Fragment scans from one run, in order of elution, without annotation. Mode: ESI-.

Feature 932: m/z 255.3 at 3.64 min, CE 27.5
181.2, 211
183.9, 205
193.1, 232
195.0, 349
210.4, 307
211.3, 373
212.1, 999
226.1, 200
237.1, 942
255.1, 520

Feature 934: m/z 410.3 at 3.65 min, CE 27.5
127.9, 235
219.2, 83
263.0, 479
264.1, 89
281.0, 433
282.2, 76
329.1, 55
366.4, 49
392.2, 999
393.2, 233

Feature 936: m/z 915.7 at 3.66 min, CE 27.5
375.1, 27
823.5, 28
833.7, 31
851.2, 22
871.2, 18
881.2, 20
897.8, 126
898.6, 78
906.5, 930
907.3, 999

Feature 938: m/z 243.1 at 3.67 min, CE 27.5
130.1, 827
131.1, 40
168.7, 29
199.1, 999
200.2, 65
213.0, 43
215.4, 28
220.8, 28
225.1, 148
226.9, 29

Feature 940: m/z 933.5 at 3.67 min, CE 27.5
591.3, 150
674.7, 142
681.4, 338
682.1, 216
701.0, 111
709.8, 999
710.6, 939
767.3, 161
833.7, 137
924.5, 139

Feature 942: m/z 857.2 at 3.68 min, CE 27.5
716.9, 95
717.7, 32
793.0, 238
797.2, 999
801.5, 216
839.5, 58
840.5, 44
843.7, 65
844.8, 79
847.8, 60

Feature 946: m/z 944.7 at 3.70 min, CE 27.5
613.3, 122
685.5, 86
692.6, 366
720.2, 122
720.9, 999
721.6, 746
769.8, 113
778.5, 201
779.3, 98
845.0, 106

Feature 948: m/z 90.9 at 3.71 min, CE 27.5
58.9, 57
71.0, 80
88.9, 17
90.9, 999

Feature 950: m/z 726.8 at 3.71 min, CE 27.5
483.9, 36
695.9, 69
696.6, 65
700.2, 59
706.8, 147
707.8, 45
708.6, 39
710.7, 110
711.4, 999
715.5, 49

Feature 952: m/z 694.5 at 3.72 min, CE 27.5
672.6, 118
676.6, 13
679.0, 68
683.5, 999
684.4, 43

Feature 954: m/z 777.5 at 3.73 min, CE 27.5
708.6, 16
716.8, 58
717.6, 44
726.1, 92
726.9, 17
757.1, 24
757.8, 199
762.1, 999
763.6, 45
766.6, 60

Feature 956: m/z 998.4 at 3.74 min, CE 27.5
719.4, 155
745.7, 513
746.7, 121
765.1, 207
773.9, 999
774.7, 931
822.8, 119
831.7, 171
897.8, 156
988.7, 309

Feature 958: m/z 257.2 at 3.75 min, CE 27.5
195.1, 509
196.2, 74
239.1, 999
240.1, 132

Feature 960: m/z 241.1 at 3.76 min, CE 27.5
198.0, 999
199.1, 115
212.9, 12
222.3, 11
224.9, 15
241.0, 33

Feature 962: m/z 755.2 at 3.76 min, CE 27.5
728.7, 30
730.9, 20
731.7, 26
735.3, 99
736.1, 20
739.1, 58
739.8, 999
741.0, 21
741.7, 12
744.2, 157

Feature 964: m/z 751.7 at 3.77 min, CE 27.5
516.9, 162
674.1, 117
695.9, 190
696.8, 186
706.6, 228
707.2, 279
713.5, 323
718.0, 936
736.0, 999
739.8, 198

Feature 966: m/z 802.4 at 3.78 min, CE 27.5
757.9, 627
764.1, 135
768.4, 320
769.1, 999
775.5, 289
779.6, 134
780.3, 124
786.8, 386
791.1, 220
791.7, 116

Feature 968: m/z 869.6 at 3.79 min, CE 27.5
461.4, 17
522.4, 22
528.4, 25
618.3, 45
659.5, 36
694.4, 32
738.4, 999
739.5, 370
825.5, 19
826.6, 17

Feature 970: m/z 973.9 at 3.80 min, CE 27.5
714.6, 302
728.5, 97
750.0, 555
750.6, 440
769.6, 102
777.6, 150
778.7, 999
779.5, 261
836.1, 154
873.8, 167

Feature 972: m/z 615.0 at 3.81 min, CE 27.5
423.5, 76
487.4, 36
570.7, 105
577.0, 55
581.7, 999
594.9, 23
599.4, 460
601.2, 49
602.0, 24
603.7, 116

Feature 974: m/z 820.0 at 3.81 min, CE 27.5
487.3, 204
702.3, 256
724.3, 100
770.1, 102
775.6, 999
776.4, 318
798.1, 180
801.9, 191
802.5, 116
808.0, 466

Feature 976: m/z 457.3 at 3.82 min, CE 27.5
311.1, 77
313.0, 153
314.2, 42
343.2, 216
345.1, 999
346.2, 222
375.2, 544
376.3, 169
377.1, 878
378.2, 171

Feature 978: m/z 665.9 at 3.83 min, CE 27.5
472.1, 15
487.5, 56
600.7, 23
620.0, 13
627.9, 85
632.5, 999
645.9, 17
646.9, 17
652.1, 71
653.6, 12

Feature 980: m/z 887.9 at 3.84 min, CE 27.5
487.2, 129
801.0, 117
825.4, 202
826.2, 235
837.6, 198
843.4, 999
844.2, 254
869.5, 254
870.3, 169
875.8, 430

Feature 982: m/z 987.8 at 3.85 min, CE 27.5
728.8, 259
755.9, 136
764.2, 680
765.0, 157
791.5, 163
792.6, 999
793.5, 250
850.1, 133
876.1, 141
910.2, 154

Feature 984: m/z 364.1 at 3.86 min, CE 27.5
127.0, 262
235.0, 316
256.0, 221
273.1, 137
288.2, 321
289.2, 175
305.2, 219
320.2, 199
332.1, 999
349.1, 339

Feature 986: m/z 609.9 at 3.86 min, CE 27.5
588.2, 139
590.3, 139
591.7, 224
593.5, 192
594.4, 642
595.4, 179
596.7, 999
597.6, 394
598.6, 150
600.1, 483

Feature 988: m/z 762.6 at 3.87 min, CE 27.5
731.6, 59
735.1, 48
736.7, 84
739.5, 309
742.7, 138
743.7, 185
744.3, 177
747.1, 999
750.3, 225
751.4, 257

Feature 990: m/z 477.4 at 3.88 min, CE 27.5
233.1, 25
314.0, 30
343.3, 23
391.3, 999
392.3, 162
415.3, 719
416.4, 167
433.4, 22
459.3, 531
460.3, 107

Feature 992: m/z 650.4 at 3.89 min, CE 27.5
607.0, 151
628.5, 127
631.2, 265
632.2, 145
634.8, 986
635.6, 102
637.3, 999
638.3, 348
639.3, 120
640.6, 334

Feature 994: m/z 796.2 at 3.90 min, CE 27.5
755.7, 509
756.5, 260
765.5, 423
771.4, 393
775.4, 610
779.5, 312
780.2, 559
781.1, 337
781.7, 231
785.9, 999

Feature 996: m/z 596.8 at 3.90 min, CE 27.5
423.5, 75
556.1, 59
563.5, 87
573.9, 56
577.1, 78
578.3, 386
580.4, 96
581.3, 118
585.1, 466
585.9, 999

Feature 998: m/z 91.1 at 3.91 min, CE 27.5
59.0, 65
71.0, 85
89.0, 31
91.0, 999

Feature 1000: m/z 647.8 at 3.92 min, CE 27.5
606.9, 227
609.7, 194
614.6, 203
619.0, 118
628.4, 335
630.9, 219
631.9, 167
633.0, 240
635.3, 900
636.0, 999

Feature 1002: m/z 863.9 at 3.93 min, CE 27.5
809.3, 149
837.6, 368
838.6, 141
841.6, 389
842.5, 290
843.9, 319
847.6, 999
848.2, 579
851.5, 143
853.7, 649

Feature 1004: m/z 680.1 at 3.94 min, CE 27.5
423.5, 19
661.7, 154
662.7, 18
664.6, 36
668.6, 41
669.3, 999

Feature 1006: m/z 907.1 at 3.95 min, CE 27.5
882.2, 182
882.9, 304
886.4, 272
887.4, 214
888.1, 130
890.7, 276
891.4, 999
892.4, 709
893.2, 156
897.1, 981

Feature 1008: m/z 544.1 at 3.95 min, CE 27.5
519.6, 21
523.2, 326
524.0, 15
525.6, 150
529.2, 999
530.9, 40
531.9, 999
533.2, 19
534.5, 213

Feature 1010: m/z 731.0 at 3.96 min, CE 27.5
349.0, 59
467.2, 37
660.8, 44
668.2, 260
671.5, 48
675.8, 999
685.7, 53
687.2, 36
691.3, 59
718.7, 42

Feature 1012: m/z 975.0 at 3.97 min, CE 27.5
875.3, 59
952.8, 128
953.7, 96
954.9, 235
958.2, 62
958.9, 999
959.8, 199
962.7, 86
964.7, 345
965.4, 206

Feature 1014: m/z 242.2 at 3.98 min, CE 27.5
181.2, 607
182.2, 48
197.0, 35
198.1, 15
199.2, 15
223.1, 14
225.1, 999
226.1, 120
229.0, 11

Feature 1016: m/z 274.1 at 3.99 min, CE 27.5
136.0, 10
200.0, 87
228.9, 32
230.1, 999
231.2, 115
255.0, 16
257.3, 10

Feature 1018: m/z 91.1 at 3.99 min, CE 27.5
58.9, 52
71.0, 69
89.0, 63
90.9, 999

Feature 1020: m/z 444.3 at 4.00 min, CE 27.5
127.9, 170
145.9, 160
225.0, 196
314.2, 395
315.2, 548
382.4, 156
400.2, 999
401.4, 244
426.2, 751
427.2, 223

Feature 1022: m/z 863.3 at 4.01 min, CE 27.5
487.3, 169
765.9, 122
812.5, 195
818.2, 999
819.0, 394
841.1, 129
844.4, 152
845.2, 156
850.4, 371
851.1, 231

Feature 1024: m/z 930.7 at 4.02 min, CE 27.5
487.1, 258
886.2, 999
887.1, 195
889.6, 343
890.7, 251
908.2, 159
908.9, 145
912.4, 525
914.4, 164
918.3, 236

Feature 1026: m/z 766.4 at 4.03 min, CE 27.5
707.5, 138
725.8, 557
735.7, 379
740.9, 119
741.7, 532
745.6, 416
746.4, 237
750.4, 289
752.0, 999
756.3, 713

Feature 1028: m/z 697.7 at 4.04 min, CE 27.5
487.1, 90
593.2, 39
632.5, 33
660.1, 62
664.5, 999
665.1, 159
676.3, 36
681.3, 45
683.9, 83
684.6, 44

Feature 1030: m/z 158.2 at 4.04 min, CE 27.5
78.9, 1
97.1, 1
111.0, 1
113.1, 1
114.0, 1
139.0, 1
140.0, 1
141.2, 1
143.0, 1
158.3, 999

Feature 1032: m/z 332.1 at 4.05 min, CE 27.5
120.0, 20
167.1, 48
211.1, 119
245.1, 999
246.1, 28
287.3, 12
288.2, 15
313.2, 17

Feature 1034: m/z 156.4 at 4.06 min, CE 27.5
85.0, 1
101.1, 2
111.0, 4
112.0, 1
112.9, 3
114.1, 2
125.0, 4
137.1, 9
139.1, 7
156.3, 999

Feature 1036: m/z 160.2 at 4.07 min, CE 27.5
159.1, 999
160.1, 152

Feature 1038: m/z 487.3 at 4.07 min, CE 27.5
276.3, 186
324.1, 486
357.3, 180
414.4, 246
442.1, 215
443.2, 246
444.0, 293
454.1, 218
456.0, 296
469.3, 999

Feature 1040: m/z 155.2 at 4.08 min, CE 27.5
111.1, 18
136.2, 5
137.1, 21
155.2, 999

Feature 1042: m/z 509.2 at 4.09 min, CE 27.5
371.2, 13
389.3, 297
390.4, 63
446.8, 17
447.5, 11
473.3, 69
474.2, 22
491.2, 999
492.3, 252

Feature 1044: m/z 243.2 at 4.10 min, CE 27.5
78.9, 999
181.1, 37
188.9, 44
198.0, 101
199.0, 61
201.0, 12
225.0, 182
226.4, 39
228.1, 22
243.2, 16

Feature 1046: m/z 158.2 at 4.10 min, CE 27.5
113.0, 8
139.1, 8
158.1, 999

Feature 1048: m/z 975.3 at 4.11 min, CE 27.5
487.3, 999
567.3, 375

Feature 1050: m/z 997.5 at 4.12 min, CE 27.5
491.3, 13
509.2, 274
510.4, 26
571.2, 21
589.2, 999
590.3, 78

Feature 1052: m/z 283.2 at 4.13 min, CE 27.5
221.2, 999
222.2, 130
239.3, 15
265.1, 618
266.2, 97

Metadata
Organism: Rattus norvegicus
Instrument: Thermo Q Exactive Orbitrap
Study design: Study of cerebral metabolite pools in rat brain after acute cocaine injection and after withdrawal following repeated cocaine, compared with controls.
This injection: material: brain tissue; method: negative mode, reversed phase C18-PFP; chromatography: Reversed phase; ACE Excel 2 C18-PFP (100 x 2.1mm, 2um)
Title: Cocaine administration and withdrawal
Accession: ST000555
